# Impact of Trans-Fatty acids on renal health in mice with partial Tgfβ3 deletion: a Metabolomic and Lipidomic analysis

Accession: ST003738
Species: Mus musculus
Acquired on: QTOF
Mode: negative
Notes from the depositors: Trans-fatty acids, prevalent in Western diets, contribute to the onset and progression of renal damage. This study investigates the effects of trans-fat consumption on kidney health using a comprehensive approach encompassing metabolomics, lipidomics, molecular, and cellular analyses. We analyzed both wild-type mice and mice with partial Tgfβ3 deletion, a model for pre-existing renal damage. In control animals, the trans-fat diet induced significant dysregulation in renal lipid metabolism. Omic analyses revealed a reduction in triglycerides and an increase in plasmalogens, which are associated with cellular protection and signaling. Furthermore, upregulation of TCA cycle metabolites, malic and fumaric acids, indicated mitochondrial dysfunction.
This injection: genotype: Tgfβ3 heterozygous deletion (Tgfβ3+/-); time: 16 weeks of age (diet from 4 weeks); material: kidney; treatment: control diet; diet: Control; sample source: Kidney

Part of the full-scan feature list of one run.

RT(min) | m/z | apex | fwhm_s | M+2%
20.30 | 373.954 | 7.5e3 | 241 | -
21.01 | 338.984 | 5.3e3 | 396 | -
21.05 | 235.943 | 6.2e3 | 171 | -
21.28 | 180.974 | 4.7e3 | 23 | -
21.45 | 100.934 | 2.5e4 | 783 | -
21.46 | 235.927 | 9.7e3 | 100 | -
21.80 | 235.942 | 6.3e3 | 8 | -
22.55 | 192.992 | 8.5e3 | 984 | -
22.63 | 173.871 | 4.4e3 | 696 | -
22.71 | 380.977 | 6.6e4 | 126 | -
22.71 | 281.986 | 5.1e3 | 154 | -
22.73 | 494.969 | 6.3e3 | 103 | -
22.73 | 217.861 | 5.1e3 | 699 | -
22.75 | 330.980 | 7.5e4 | 418 | -
22.78 | 280.983 | 7.0e4 | 467 | -
22.78 | 230.986 | 5.3e4 | 594 | -
22.80 | 594.963 | 1.5e4 | 122 | -
22.96 | 156.997 | 4.5e3 | 187 | -
23.76 | 180.974 | 4.7e3 | 19 | -
24.43 | 180.974 | 5.7e3 | 9 | -
24.58 | 180.974 | 5.3e3 | 7 | -
25.18 | 249.978 | 6.1e3 | 771 | -
25.53 | 204.982 | 4.5e3 | 705 | -
25.56 | 235.927 | 1.4e4 | 706 | -
25.56 | 304.913 | 6.7e3 | 672 | -
25.96 | 92.920 | 5.1e3 | 709 | -
25.96 | 880.943 | 4.5e3 | 819 | -
26.00 | 101.941 | 2.3e4 | 850 | -
26.80 | 125.873 | 1.5e4 | 484 | -
26.86 | 91.912 | 1.0e4 | 939 | -
26.91 | 126.881 | 5.0e3 | 618 | -
27.06 | 127.870 | 1.1e4 | 483 | -
30.28 | 383.982 | 1.4e4 | 300 | -
30.81 | 420.841 | 4.5e3 | 732 | -
31.00 | 307.856 | 7.8e3 | 714 | -
31.06 | 373.953 | 6.4e3 | 273 | -
31.46 | 136.910 | 5.0e3 | 685 | -
31.50 | 136.984 | 7.3e3 | 329 | -
31.56 | 180.974 | 9.8e3 | 411 | -
31.68 | 352.855 | 8.0e3 | 728 | -
31.73 | 338.874 | 5.9e3 | 716 | -
32.11 | 316.948 | 5.9e3 | 42 | -
32.16 | 112.986 | 2.0e4 | 786 | -
32.19 | 248.961 | 7.1e3 | 49 | -
32.28 | 119.036 | 5.9e3 | 1060 | -
32.34 | 966.001 | 9.3e4 | 1216 | -
32.38 | 394.891 | 6.8e3 | 64 | -
32.38 | 326.903 | 5.4e3 | 542 | -
32.39 | 396.891 | 5.1e3 | 29 | -
32.49 | 328.903 | 4.4e3 | 27 | -
32.53 | 192.929 | 6.3e3 | 27 | -
32.54 | 102.934 | 2.1e4 | 26 | -
32.54 | 104.929 | 8.2e3 | 26 | -
32.68 | 213.056 | 2.0e4 | 8 | 31
32.68 | 292.983 | 1.1e4 | 60 | -
32.68 | 93.035 | 8.3e3 | 9 | -
32.68 | 92.027 | 6.5e3 | 7 | -
32.69 | 121.029 | 2.0e4 | 8 | -
32.69 | 289.087 | 1.9e4 | 9 | -
32.69 | 347.092 | 9.6e3 | 8 | -
32.69 | 342.979 | 8.6e3 | 56 | -
32.69 | 392.976 | 8.3e3 | 58 | -
32.69 | 242.986 | 7.8e3 | 64 | -
32.69 | 442.973 | 6.8e3 | 56 | -
32.69 | 197.061 | 6.6e3 | 8 | -
32.71 | 158.979 | 1.9e4 | 16 | -
32.71 | 114.989 | 1.4e4 | 11 | 11
32.71 | 409.108 | 6.8e3 | 9 | -
32.71 | 336.860 | 4.6e3 | 12 | -
32.73 | 174.956 | 7.3e4 | 9 | -
32.73 | 130.966 | 3.7e4 | 9 | -
32.73 | 304.913 | 2.0e4 | 4 | -
32.73 | 320.886 | 1.3e4 | 11 | -
32.73 | 288.936 | 1.0e4 | 4 | 23
32.73 | 136.984 | 6.4e3 | 11 | -
32.74 | 242.944 | 6.1e3 | 12 | -
32.74 | 317.082 | 5.2e3 | 9 | -
32.76 | 96.961 | 6.2e3 | 16 | -
32.79 | 126.881 | 4.3e3 | 13 | -
32.81 | 125.873 | 9.3e3 | 11 | -
32.81 | 127.870 | 6.6e3 | 10 | -
32.83 | 180.989 | 2.2e4 | 33 | -
32.83 | 281.986 | 5.3e3 | 31 | -
32.84 | 330.980 | 8.2e4 | 33 | -
32.84 | 130.992 | 2.0e4 | 32 | -
32.84 | 494.969 | 7.4e3 | 36 | -
32.86 | 380.977 | 7.4e4 | 35 | -
32.86 | 430.973 | 6.3e4 | 37 | -
32.86 | 544.966 | 1.2e4 | 39 | -
32.86 | 99.926 | 6.4e3 | 18 | -
32.86 | 444.973 | 4.5e3 | 37 | -
32.88 | 530.967 | 4.7e4 | 42 | 1
32.88 | 316.948 | 5.5e3 | 18 | -
32.88 | 492.970 | 5.1e3 | 71 | -
32.89 | 480.970 | 5.6e4 | 39 | -
32.89 | 594.963 | 1.7e4 | 42 | -
32.89 | 844.946 | 1.6e4 | 64 | -
32.91 | 431.977 | 5.6e3 | 40 | -
32.91 | 542.966 | 4.5e3 | 61 | -
33.08 | 396.892 | 4.8e3 | 31 | -
